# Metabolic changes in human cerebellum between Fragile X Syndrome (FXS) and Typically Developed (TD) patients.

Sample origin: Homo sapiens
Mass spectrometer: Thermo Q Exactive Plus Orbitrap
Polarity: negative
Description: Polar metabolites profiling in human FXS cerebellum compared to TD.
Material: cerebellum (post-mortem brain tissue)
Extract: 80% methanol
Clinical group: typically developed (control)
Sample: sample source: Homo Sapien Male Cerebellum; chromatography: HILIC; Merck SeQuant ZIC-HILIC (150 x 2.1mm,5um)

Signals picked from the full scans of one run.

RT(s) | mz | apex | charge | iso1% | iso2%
350 | 134.071 | 3.8e4 | - | - | -
350 | 219.991 | 3.6e4 | - | - | -
350 | 161.082 | 2.7e4 | - | - | -
350 | 127.050 | 2.5e4 | - | - | -
350 | 183.138 | 2.2e4 | - | - | -
352 | 91.029 | 1.8e5 | - | - | -
352 | 133.991 | 1.8e5 | - | - | -
352 | 157.051 | 1.7e5 | - | - | -
352 | 171.067 | 1.7e5 | - | - | -
352 | 148.051 | 1.7e5 | - | - | -
352 | 186.078 | 1.7e5 | - | - | -
352 | 130.040 | 1.5e5 | - | - | -
352 | 118.040 | 1.4e5 | - | - | -
352 | 122.035 | 1.3e5 | - | - | -
352 | 136.050 | 1.3e5 | - | - | -
352 | 120.056 | 1.3e5 | - | - | -
352 | 133.051 | 1.3e5 | - | - | -
352 | 159.067 | 1.2e5 | - | - | -
352 | 105.045 | 1.1e5 | - | - | -
352 | 90.008 | 1.1e5 | - | - | -
352 | 121.051 | 1.1e5 | - | - | -
352 | 123.044 | 1.0e5 | - | - | -
352 | 147.067 | 9.6e4 | - | - | -
352 | 162.066 | 9.5e4 | - | - | -
352 | 189.077 | 8.8e4 | - | - | -
352 | 175.062 | 8.7e4 | - | - | -
352 | 177.077 | 8.6e4 | - | - | -
352 | 198.078 | 8.4e4 | - | - | -
352 | 124.050 | 7.8e4 | - | - | -
352 | 108.019 | 6.0e4 | - | - | -
352 | 173.046 | 5.9e4 | - | - | -
352 | 187.062 | 5.7e4 | - | - | -
352 | 210.078 | 5.4e4 | - | - | -
352 | 184.062 | 5.3e4 | - | - | -
352 | 216.089 | 5.3e4 | - | - | -
352 | 118.932 | 4.8e4 | - | - | -
352 | 166.061 | 4.5e4 | - | - | -
352 | 146.035 | 4.4e4 | - | - | -
352 | 119.024 | 4.4e4 | - | - | -
352 | 225.089 | 4.4e4 | - | - | -
352 | 228.089 | 4.0e4 | - | - | -
352 | 123.019 | 3.9e4 | - | - | -
352 | 174.066 | 3.8e4 | - | - | -
352 | 212.094 | 3.6e4 | - | - | -
352 | 165.077 | 3.4e4 | - | - | -
352 | 113.034 | 3.1e4 | - | - | -
352 | 188.057 | 2.9e4 | - | - | -
352 | 237.090 | 2.8e4 | - | - | -
352 | 152.045 | 2.8e4 | - | - | -
352 | 230.104 | 2.8e4 | - | - | -
352 | 120.019 | 2.6e4 | - | - | -
352 | 239.105 | 2.5e4 | - | - | -
352 | 224.094 | 2.2e4 | - | - | -
352 | 126.055 | 2.1e4 | - | - | -
352 | 242.104 | 2.1e4 | - | - | -
352 | 240.089 | 2.0e4 | - | - | -
352 | 255.100 | 2.0e4 | - | - | -
353 | 192.033 | 1.2e5 | - | - | -
353 | 199.072 | 6.2e4 | - | - | -
353 | 217.853 | 2.5e4 | - | - | -
353 | 286.998 | 2.5e4 | - | - | -
353 | 183.102 | 2.1e4 | - | - | -
355 | 124.990 | 1.6e5 | - | - | -
355 | 201.077 | 3.9e4 | - | - | -
355 | 243.100 | 2.9e4 | - | - | -
355 | 158.071 | 2.4e4 | - | - | -
355 | 190.848 | 2.3e4 | - | - | -
355 | 127.039 | 2.1e4 | - | - | -
355 | 229.084 | 2.1e4 | - | - | -
356 | 118.926 | 1.4e5 | - | - | -
356 | 144.029 | 5.9e4 | - | - | -
356 | 126.018 | 4.0e4 | - | - | -
356 | 159.077 | 3.7e4 | - | - | -
356 | 197.154 | 2.0e4 | - | - | -
359 | 116.923 | 3.8e4 | - | - | -
359 | 340.796 | 3.5e4 | - | - | -
359 | 248.971 | 3.4e4 | - | - | -
361 | 129.055 | 1.3e5 | - | - | -
361 | 245.971 | 6.1e4 | - | - | -
361 | 220.976 | 3.6e4 | - | - | -
361 | 155.070 | 2.3e4 | - | - | -
361 | 100.003 | 2.2e4 | - | - | -
361 | 119.034 | 2.1e4 | - | - | -
361 | 144.915 | 2.0e4 | - | - | -
361 | 338.795 | 2.2e4 | - | - | -
362 | 209.968 | 8.0e4 | - | - | -
362 | 116.034 | 3.8e4 | - | - | -
363 | 189.077 | 3.5e4 | - | - | -
363 | 162.959 | 2.7e4 | - | - | -
364 | 224.916 | 2.4e4 | - | - | -
365 | 288.966 | 4.0e4 | 1 | 25 | -
365 | 110.024 | 2.8e4 | - | - | -
365 | 172.062 | 2.8e4 | - | - | -
365 | 166.061 | 2.7e4 | - | - | -
365 | 143.034 | 2.5e4 | - | - | -
365 | 172.105 | 2.1e4 | - | - | -
365 | 93.008 | 2.1e4 | - | - | -
365 | 242.078 | 7.8e4 | - | - | -
366 | 283.078 | 1.6e5 | 1 | 11 | -
366 | 120.065 | 1.3e5 | - | - | -
